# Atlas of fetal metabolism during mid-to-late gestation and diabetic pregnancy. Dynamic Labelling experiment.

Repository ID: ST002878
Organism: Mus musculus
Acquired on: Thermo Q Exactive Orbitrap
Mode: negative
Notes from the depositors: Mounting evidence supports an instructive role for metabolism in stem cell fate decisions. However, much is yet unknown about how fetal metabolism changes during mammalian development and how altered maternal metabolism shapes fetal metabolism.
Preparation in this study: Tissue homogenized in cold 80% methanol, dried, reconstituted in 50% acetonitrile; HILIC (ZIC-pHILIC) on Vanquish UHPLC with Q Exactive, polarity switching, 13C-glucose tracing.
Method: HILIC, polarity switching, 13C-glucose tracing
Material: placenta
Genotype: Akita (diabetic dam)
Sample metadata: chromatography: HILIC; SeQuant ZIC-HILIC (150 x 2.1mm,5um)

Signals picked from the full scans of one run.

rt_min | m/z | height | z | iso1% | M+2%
16.19 | 140.985 | 1.0e4 | - | - | -
16.25 | 149.059 | 1.1e4 | - | - | -
16.31 | 141.054 | 1.0e4 | - | - | -
16.31 | 312.903 | 9.2e3 | - | - | -
16.36 | 149.054 | 1.3e4 | - | - | -
16.42 | 183.101 | 1.0e4 | - | - | -
16.42 | 139.013 | 1.0e4 | - | - | -
16.42 | 281.902 | 9.8e3 | - | - | -
16.42 | 244.083 | 9.2e3 | - | - | -
16.47 | 114.935 | 9.7e3 | - | - | -
16.53 | 142.050 | 1.1e4 | - | - | -
16.53 | 116.078 | 1.1e4 | - | - | -
16.64 | 305.214 | 1.1e4 | - | - | -
16.69 | 436.825 | 7.0e4 | - | - | -
16.69 | 94.983 | 2.1e4 | - | - | -
16.69 | 394.859 | 1.3e4 | - | - | -
16.69 | 540.798 | 1.2e4 | - | - | -
16.69 | 225.088 | 1.0e4 | - | - | -
16.75 | 492.792 | 1.2e4 | - | - | -
16.75 | 381.202 | 9.5e3 | - | - | -
16.80 | 485.877 | 1.0e4 | - | - | -
16.80 | 507.961 | 9.7e3 | - | - | -
16.80 | 139.974 | 9.6e3 | - | - | -
16.86 | 233.936 | 1.2e4 | - | - | -
16.86 | 99.924 | 1.1e4 | - | - | -
16.91 | 343.062 | 1.2e4 | - | - | -
16.91 | 458.850 | 1.1e4 | - | - | -
16.91 | 153.091 | 8.7e3 | - | - | -
16.97 | 153.066 | 1.1e4 | - | - | -
16.97 | 253.085 | 1.1e4 | - | - | -
16.97 | 229.071 | 9.9e3 | - | - | -
16.97 | 168.076 | 8.7e3 | - | - | -
17.02 | 112.003 | 1.1e4 | - | - | -
17.08 | 239.059 | 1.0e4 | - | - | -
17.08 | 114.935 | 9.6e3 | - | - | -
17.13 | 276.943 | 9.9e3 | - | - | -
17.19 | 281.150 | 1.2e4 | - | - | -
17.19 | 158.907 | 1.1e4 | - | - | -
17.19 | 162.077 | 1.0e4 | - | - | -
17.19 | 342.872 | 1.0e4 | - | - | -
17.24 | 414.844 | 8.8e4 | 1 | 23 | -
17.24 | 156.907 | 2.9e4 | - | - | -
17.24 | 167.045 | 1.0e4 | - | - | -
17.24 | 94.995 | 1.0e4 | - | - | -
17.30 | 338.863 | 1.4e4 | - | - | -
17.30 | 123.901 | 1.0e4 | - | - | -
17.35 | 397.837 | 1.2e4 | - | - | -
17.41 | 117.054 | 1.1e4 | - | - | -
17.46 | 216.933 | 1.1e4 | - | - | -
17.46 | 507.961 | 9.6e3 | - | - | -
17.52 | 385.859 | 1.8e4 | - | - | -
17.52 | 137.054 | 1.3e4 | - | - | -
17.52 | 207.088 | 1.2e4 | - | - | -
17.52 | 167.052 | 1.2e4 | - | - | -
17.52 | 172.991 | 1.1e4 | - | - | -
17.57 | 382.864 | 1.2e4 | - | - | -
17.57 | 99.007 | 1.2e4 | - | - | -
17.57 | 240.088 | 1.0e4 | - | - | -
17.63 | 366.850 | 1.5e4 | - | - | -
17.63 | 230.104 | 1.2e4 | - | - | -
17.63 | 220.948 | 1.2e4 | - | - | -
17.74 | 437.825 | 1.6e4 | - | - | -
17.74 | 414.857 | 1.1e4 | - | - | -
17.96 | 377.858 | 2.2e4 | - | - | -
17.96 | 350.859 | 1.5e4 | - | - | -
18.01 | 208.933 | 8.3e4 | - | - | -
18.01 | 286.911 | 4.0e4 | - | - | -
18.01 | 182.987 | 1.3e4 | - | - | -
18.01 | 143.034 | 1.0e4 | - | - | -
18.01 | 99.055 | 1.0e4 | - | - | -
18.01 | 492.792 | 9.7e3 | - | - | -
18.07 | 210.930 | 3.3e4 | - | - | -
18.07 | 153.065 | 2.8e4 | - | - | -
18.07 | 221.067 | 1.2e4 | - | - | -
18.07 | 332.908 | 1.1e4 | - | - | -
18.07 | 174.077 | 1.1e4 | - | - | -
18.07 | 262.144 | 9.5e3 | - | - | -
18.12 | 288.908 | 1.9e4 | - | - | -
18.12 | 355.877 | 1.6e4 | - | - | -
18.18 | 109.941 | 1.4e4 | - | - | -
18.18 | 114.055 | 1.3e4 | - | - | -
18.18 | 125.096 | 1.1e4 | - | - | -
18.29 | 337.866 | 2.3e4 | - | - | -
18.29 | 452.799 | 1.6e4 | - | - | -
18.29 | 141.054 | 1.1e4 | - | - | -
18.34 | 199.006 | 2.6e4 | - | - | -
18.34 | 156.954 | 1.8e4 | - | - | -
18.34 | 160.061 | 1.6e4 | - | - | -
18.34 | 117.054 | 1.2e4 | - | - | -
18.34 | 71.012 | 1.1e4 | - | - | -
18.40 | 454.836 | 1.9e4 | - | - | -
18.40 | 220.083 | 1.1e4 | - | - | -
18.40 | 243.099 | 1.0e4 | - | - | -
18.45 | 652.758 | 1.3e4 | - | - | -
18.50 | 447.995 | 1.4e4 | - | - | -
18.50 | 312.902 | 1.1e4 | - | - | -
18.56 | 418.858 | 1.3e4 | - | - | -
18.56 | 305.215 | 1.2e4 | - | - | -
18.56 | 231.005 | 1.1e4 | - | - | -
18.61 | 326.187 | 2.7e4 | - | - | -
18.61 | 248.078 | 1.3e4 | - | - | -
18.61 | 588.852 | 1.2e4 | - | - | -
18.61 | 131.070 | 1.1e4 | - | - | -
18.67 | 291.199 | 1.4e4 | - | - | -
18.67 | 343.062 | 1.4e4 | - | - | -
18.67 | 94.988 | 1.3e4 | - | - | -
18.67 | 240.088 | 1.2e4 | - | - | -
18.72 | 315.884 | 4.2e4 | - | - | -
18.72 | 316.882 | 3.1e4 | - | - | -
18.72 | 108.038 | 1.3e4 | - | - | -
18.72 | 99.007 | 1.3e4 | - | - | -
18.77 | 430.817 | 1.9e4 | - | - | -
18.77 | 352.840 | 1.7e4 | - | - | -
18.77 | 377.841 | 1.4e4 | - | - | -
18.77 | 548.828 | 1.3e4 | - | - | -
18.77 | 97.028 | 1.2e4 | - | - | -
18.77 | 167.052 | 1.2e4 | - | - | -
18.77 | 563.854 | 1.2e4 | - | - | -
18.83 | 388.890 | 1.0e5 | 1 | 21 | -
18.83 | 466.867 | 4.3e4 | - | - | -
18.83 | 297.152 | 4.1e4 | - | - | -
18.83 | 192.022 | 2.1e4 | - | - | -
18.83 | 124.990 | 1.6e4 | - | - | -
18.83 | 94.995 | 1.4e4 | - | - | -
18.83 | 276.943 | 1.4e4 | - | - | -
18.83 | 140.985 | 1.2e4 | - | - | -
18.88 | 485.877 | 4.8e4 | - | - | -
18.88 | 644.816 | 2.0e4 | - | - | -
18.94 | 366.850 | 1.6e4 | - | - | -
18.94 | 544.844 | 1.2e4 | - | - | -
18.94 | 255.099 | 1.1e4 | - | - | -
18.94 | 183.101 | 1.1e4 | - | - | -
18.94 | 169.050 | 1.1e4 | - | - | -
18.99 | 188.034 | 4.8e4 | - | - | -
18.99 | 88.987 | 2.4e4 | - | - | -
18.99 | 277.183 | 1.6e4 | - | - | -
19.05 | 191.018 | 1.8e5 | - | - | -
19.05 | 336.867 | 1.2e5 | - | - | -
19.05 | 411.088 | 4.3e4 | - | - | -
19.05 | 374.244 | 1.6e4 | - | - | -
19.05 | 492.861 | 1.4e4 | - | - | -
19.05 | 390.887 | 1.4e4 | - | - | -
19.10 | 484.878 | 1.9e5 | - | - | -
19.10 | 139.006 | 1.5e5 | - | - | -
19.10 | 392.862 | 9.9e4 | 1 | 22 | 15
19.10 | 486.874 | 3.4e4 | - | - | -
19.10 | 432.897 | 2.3e4 | - | - | -
19.10 | 496.835 | 2.3e4 | - | - | -
19.10 | 409.896 | 1.8e4 | - | - | -
19.15 | 354.877 | 8.9e4 | - | - | -
19.15 | 448.869 | 4.6e4 | - | - | -
19.15 | 566.838 | 4.2e4 | - | - | -
19.15 | 562.855 | 3.6e4 | - | - | -
19.15 | 312.171 | 2.9e4 | - | - | -
19.15 | 467.867 | 1.2e4 | - | - | -
19.15 | 147.019 | 1.0e4 | - | - | -
19.21 | 432.854 | 1.8e4 | - | - | -
19.21 | 414.856 | 1.2e4 | - | - | -
19.26 | 173.969 | 2.5e4 | - | - | -
19.26 | 330.859 | 2.4e4 | - | - | -
19.31 | 630.776 | 2.7e4 | - | - | -
19.31 | 510.874 | 2.7e4 | - | - | -
19.31 | 242.103 | 1.8e4 | - | - | -
19.31 | 547.953 | 1.4e4 | - | - | -
19.31 | 412.861 | 1.4e4 | - | - | -
19.31 | 171.959 | 1.3e4 | - | - | -
19.31 | 117.054 | 1.3e4 | - | - | -
19.31 | 130.049 | 1.3e4 | - | - | -
19.31 | 740.803 | 1.1e4 | - | - | -
19.37 | 162.077 | 1.4e4 | - | - | -
19.37 | 212.057 | 1.3e4 | - | - | -
19.42 | 498.799 | 1.3e4 | - | - | -
19.42 | 177.091 | 1.2e4 | - | - | -
19.48 | 256.915 | 1.9e4 | - | - | -
19.48 | 231.005 | 1.3e4 | - | - | -
19.48 | 197.957 | 1.2e4 | - | - | -
19.53 | 124.006 | 1.8e4 | - | - | -
19.53 | 71.012 | 1.1e4 | - | - | -
19.64 | 332.895 | 4.6e4 | - | - | -
19.64 | 174.077 | 1.8e4 | - | - | -
19.64 | 518.816 | 1.6e4 | - | - | -
19.64 | 382.864 | 1.5e4 | - | - | -
19.64 | 181.072 | 1.3e4 | - | - | -
19.75 | 107.060 | 1.1e4 | - | - | -
19.80 | 156.955 | 2.1e4 | - | - | -
19.80 | 436.868 | 1.7e4 | - | - | -
19.86 | 165.066 | 1.2e4 | - | - | -
19.86 | 414.856 | 1.2e4 | - | - | -
19.91 | 492.834 | 2.5e4 | - | - | -
19.91 | 366.850 | 1.6e4 | - | - | -
19.91 | 276.925 | 1.5e4 | - | - | -
19.91 | 385.859 | 1.4e4 | - | - | -
19.96 | 108.038 | 1.2e4 | - | - | -
20.02 | 174.966 | 1.7e4 | - | - | -
20.02 | 130.049 | 1.5e4 | - | - | -
20.07 | 394.859 | 1.3e4 | - | - | -
20.07 | 131.070 | 1.1e4 | - | - | -
20.13 | 255.918 | 2.8e4 | - | - | -
20.13 | 169.050 | 1.3e4 | - | - | -
20.18 | 208.933 | 5.7e4 | - | - | -
20.18 | 210.930 | 2.4e4 | - | - | -
20.18 | 338.863 | 1.4e4 | - | - | -
20.18 | 146.054 | 1.2e4 | - | - | -
20.23 | 286.911 | 2.5e4 | - | - | -
20.23 | 184.967 | 1.2e4 | - | - | -
20.23 | 152.985 | 1.2e4 | - | - | -
20.29 | 196.071 | 1.3e4 | - | - | -
20.29 | 167.052 | 1.1e4 | - | - | -
20.40 | 96.996 | 2.5e4 | - | - | -
20.40 | 156.955 | 2.0e4 | - | - | -
20.51 | 652.758 | 1.6e4 | - | - | -
20.51 | 374.244 | 1.3e4 | - | - | -
20.56 | 552.800 | 2.3e4 | - | - | -
20.56 | 200.093 | 1.5e4 | - | - | -
20.61 | 296.874 | 3.3e4 | - | - | -
20.61 | 233.936 | 1.7e4 | - | - | -
20.61 | 370.851 | 1.7e4 | - | - | -
20.61 | 507.961 | 1.2e4 | - | - | -
20.67 | 108.038 | 1.3e4 | - | - | -
20.67 | 94.040 | 1.2e4 | - | - | -
20.72 | 199.133 | 1.4e4 | - | - | -
20.72 | 221.154 | 1.3e4 | - | - | -
20.77 | 251.946 | 4.5e4 | - | - | -
20.77 | 94.995 | 1.4e4 | - | - | -
20.77 | 143.035 | 1.3e4 | - | - | -
20.77 | 518.817 | 1.3e4 | - | - | -
20.83 | 156.955 | 2.1e4 | - | - | -
20.83 | 297.242 | 1.3e4 | - | - | -
20.83 | 255.099 | 1.2e4 | - | - | -
20.94 | 160.061 | 1.8e4 | - | - | -
20.94 | 121.003 | 1.5e4 | - | - | -
20.94 | 96.044 | 1.5e4 | - | - | -
20.99 | 232.936 | 1.4e5 | - | - | -
20.99 | 392.833 | 2.1e4 | - | - | -
20.99 | 662.827 | 1.9e4 | - | - | -
20.99 | 454.836 | 1.6e4 | - | - | -
20.99 | 548.828 | 1.3e4 | - | - | -
20.99 | 394.858 | 1.2e4 | - | - | -
21.05 | 526.846 | 3.1e4 | - | - | -
21.05 | 198.965 | 1.7e4 | - | - | -
21.05 | 94.995 | 1.4e4 | - | - | -
21.05 | 246.099 | 1.4e4 | - | - | -
21.05 | 294.178 | 1.4e4 | - | - | -
21.10 | 214.925 | 2.5e4 | - | - | -
21.10 | 234.932 | 1.5e4 | - | - | -
21.10 | 141.054 | 1.4e4 | - | - | -
21.10 | 216.051 | 1.2e4 | - | - | -
21.15 | 370.892 | 3.3e4 | - | - | -
21.15 | 176.064 | 1.4e4 | - | - | -
21.21 | 488.861 | 3.7e4 | - | - | -
21.21 | 430.858 | 2.9e4 | - | - | -
21.21 | 354.902 | 2.1e4 | - | - | -
21.21 | 291.083 | 1.5e4 | - | - | -
21.26 | 158.071 | 1.6e4 | - | - | -
21.32 | 162.956 | 4.5e4 | - | - | -
21.32 | 76.981 | 2.5e4 | - | - | -
21.32 | 97.028 | 1.3e4 | - | - | -
21.37 | 164.081 | 2.4e4 | - | - | -
21.37 | 274.891 | 2.2e4 | - | - | -
21.37 | 93.044 | 1.4e4 | - | - | -
21.42 | 330.920 | 5.8e4 | - | - | -
21.42 | 136.948 | 3.2e4 | - | - | -
21.42 | 352.882 | 3.1e4 | - | - | -
21.42 | 94.982 | 2.2e4 | - | - | -
21.42 | 447.994 | 1.9e4 | - | - | -
21.42 | 230.104 | 1.4e4 | - | - | -
21.42 | 437.825 | 1.3e4 | - | - | -
21.48 | 155.958 | 4.0e4 | - | - | -
21.48 | 252.944 | 3.1e4 | - | - | -
21.48 | 156.955 | 2.3e4 | - | - | -
21.48 | 242.103 | 1.5e4 | - | - | -
21.48 | 166.046 | 1.4e4 | - | - | -
21.53 | 212.093 | 1.7e4 | - | - | -
21.53 | 169.051 | 1.6e4 | - | - | -
21.53 | 94.988 | 1.6e4 | - | - | -
21.53 | 188.092 | 1.3e4 | - | - | -
21.59 | 154.971 | 1.0e5 | - | - | -
21.59 | 310.913 | 6.2e4 | - | - | -
21.59 | 292.915 | 5.2e4 | - | - | -
21.59 | 409.896 | 1.8e4 | - | - | -
21.59 | 74.989 | 1.5e4 | - | - | -
21.59 | 124.990 | 1.2e4 | - | - | -
21.64 | 329.923 | 8.0e4 | - | - | -
21.64 | 288.069 | 1.9e4 | - | - | -
21.64 | 196.061 | 1.9e4 | - | - | -
21.64 | 126.904 | 1.7e4 | - | - | -
21.64 | 257.924 | 1.2e4 | - | - | -
21.70 | 232.948 | 3.6e4 | - | - | -
21.70 | 392.874 | 2.1e4 | - | - | -
21.70 | 270.892 | 2.1e4 | - | - | -
21.70 | 354.920 | 1.7e4 | - | - | -
21.70 | 430.817 | 1.3e4 | - | - | -
21.75 | 156.065 | 2.1e4 | - | - | -
21.81 | 94.008 | 2.7e4 | - | - | -
21.81 | 410.884 | 2.0e4 | - | - | -
21.81 | 470.851 | 1.9e4 | - | - | -
21.81 | 117.054 | 1.4e4 | - | - | -
21.86 | 136.990 | 3.6e4 | - | - | -
21.86 | 547.953 | 1.6e4 | - | - | -
21.86 | 241.083 | 1.5e4 | - | - | -
21.86 | 374.851 | 1.3e4 | - | - | -
21.91 | 254.930 | 2.4e4 | - | - | -
21.91 | 170.081 | 2.1e4 | - | - | -
21.91 | 240.142 | 2.1e4 | - | - | -
21.91 | 152.985 | 2.0e4 | - | - | -
21.91 | 185.111 | 1.5e4 | - | - | -
21.97 | 332.908 | 1.8e4 | - | - | -
21.97 | 199.133 | 1.6e4 | - | - | -
21.97 | 262.144 | 1.4e4 | - | - | -
21.97 | 297.242 | 1.4e4 | - | - | -
21.97 | 107.060 | 1.4e4 | - | - | -
22.02 | 125.023 | 1.4e4 | - | - | -
22.02 | 158.071 | 1.4e4 | - | - | -
22.08 | 294.911 | 6.8e4 | - | - | -
22.08 | 194.963 | 1.9e4 | - | - | -
22.08 | 250.144 | 1.4e4 | - | - | -
22.13 | 398.839 | 1.5e4 | - | - | -
22.13 | 360.887 | 1.5e4 | - | - | -
22.19 | 156.955 | 1.9e4 | - | - | -
22.19 | 169.122 | 1.7e4 | - | - | -
22.19 | 114.950 | 1.6e4 | - | - | -
22.19 | 146.054 | 1.5e4 | - | - | -
22.19 | 156.102 | 1.4e4 | - | - | -
22.24 | 100.003 | 8.9e4 | - | - | -
22.24 | 276.900 | 5.2e4 | - | - | -
22.24 | 230.985 | 1.4e4 | - | - | -
22.24 | 87.019 | 1.3e4 | - | - | -
22.24 | 414.856 | 1.3e4 | - | - | -
22.29 | 376.859 | 9.9e4 | - | - | -
22.29 | 520.807 | 1.6e4 | - | - | -
22.29 | 171.040 | 1.4e4 | - | - | -
22.29 | 230.103 | 1.4e4 | - | - | -
22.35 | 316.892 | 6.5e4 | - | - | -
22.40 | 482.822 | 4.4e4 | - | - | -
22.40 | 342.871 | 2.2e4 | - | - | -
22.46 | 382.864 | 5.4e4 | - | - | -
22.46 | 416.852 | 4.0e4 | - | - | -
22.46 | 343.869 | 2.5e4 | - | - | -
22.46 | 94.995 | 1.5e4 | - | - | -
22.51 | 355.877 | 4.4e4 | - | - | -
22.51 | 396.851 | 2.2e4 | - | - | -
22.51 | 363.866 | 2.1e4 | - | - | -
22.51 | 109.028 | 1.9e4 | - | - | -
22.56 | 448.835 | 3.1e4 | - | - | -
22.56 | 488.827 | 2.9e4 | - | - | -
22.56 | 120.995 | 2.7e4 | - | - | -
22.56 | 588.787 | 2.5e4 | - | - | -
22.56 | 96.019 | 2.2e4 | - | - | -
22.56 | 449.833 | 1.9e4 | - | - | -
22.62 | 127.013 | 4.1e4 | - | - | -
22.62 | 408.859 | 2.9e4 | - | - | -
22.62 | 406.879 | 2.9e4 | - | - | -
22.62 | 140.034 | 2.6e4 | - | - | -
22.62 | 181.072 | 2.5e4 | - | - | -
22.62 | 375.873 | 2.4e4 | - | - | -
22.62 | 142.050 | 2.3e4 | - | - | -
22.62 | 456.833 | 2.0e4 | - | - | -
22.62 | 96.044 | 1.6e4 | - | - | -
22.67 | 113.034 | 1.9e5 | - | - | -
22.67 | 100.003 | 1.0e5 | - | - | -
22.67 | 85.003 | 6.9e4 | - | - | -
22.67 | 180.040 | 5.5e4 | - | - | -
22.67 | 112.003 | 4.5e4 | - | - | -
22.67 | 189.041 | 4.5e4 | - | - | -
22.67 | 129.029 | 4.2e4 | - | - | -
22.67 | 232.083 | 3.6e4 | - | - | -
22.67 | 478.856 | 3.6e4 | - | - | -
22.67 | 124.014 | 3.0e4 | - | - | -
22.67 | 170.056 | 2.5e4 | - | - | -
22.67 | 154.049 | 2.5e4 | - | - | -
22.67 | 128.070 | 1.8e4 | - | - | -
22.67 | 94.040 | 1.7e4 | - | - | -
22.73 | 134.984 | 1.5e5 | - | - | -
22.73 | 110.023 | 1.2e5 | - | - | -
22.73 | 154.061 | 7.2e4 | - | - | -
22.73 | 137.045 | 4.5e4 | - | - | -
22.73 | 124.039 | 3.9e4 | - | - | -
22.73 | 109.003 | 3.5e4 | - | - | -
22.73 | 136.039 | 2.6e4 | - | - | -
22.73 | 161.034 | 1.9e4 | - | - | -
22.79 | 80.964 | 1.5e5 | - | - | -
22.79 | 200.956 | 1.5e5 | - | - | -
22.79 | 72.008 | 1.1e5 | - | - | -
22.79 | 100.039 | 6.4e4 | - | - | -
22.79 | 126.018 | 4.8e4 | - | - | -
22.79 | 122.961 | 4.1e4 | - | - | -
22.79 | 348.386 | 3.8e4 | - | - | -
22.79 | 156.040 | 3.1e4 | - | - | -
22.79 | 203.092 | 2.9e4 | - | - | -
22.79 | 223.082 | 2.2e4 | - | - | -
22.79 | 114.055 | 2.0e4 | - | - | -
22.84 | 665.776 | 2.1e5 | - | - | -
22.84 | 99.019 | 2.0e5 | - | - | -
22.84 | 685.772 | 1.9e5 | 1 | 12 | -
22.84 | 150.029 | 1.8e5 | - | - | -
22.84 | 123.018 | 1.8e5 | - | - | -
22.84 | 738.754 | 1.4e5 | - | - | -
22.84 | 579.808 | 1.3e5 | - | - | -
22.84 | 166.061 | 1.2e5 | - | - | -
22.84 | 127.050 | 1.2e5 | - | - | -
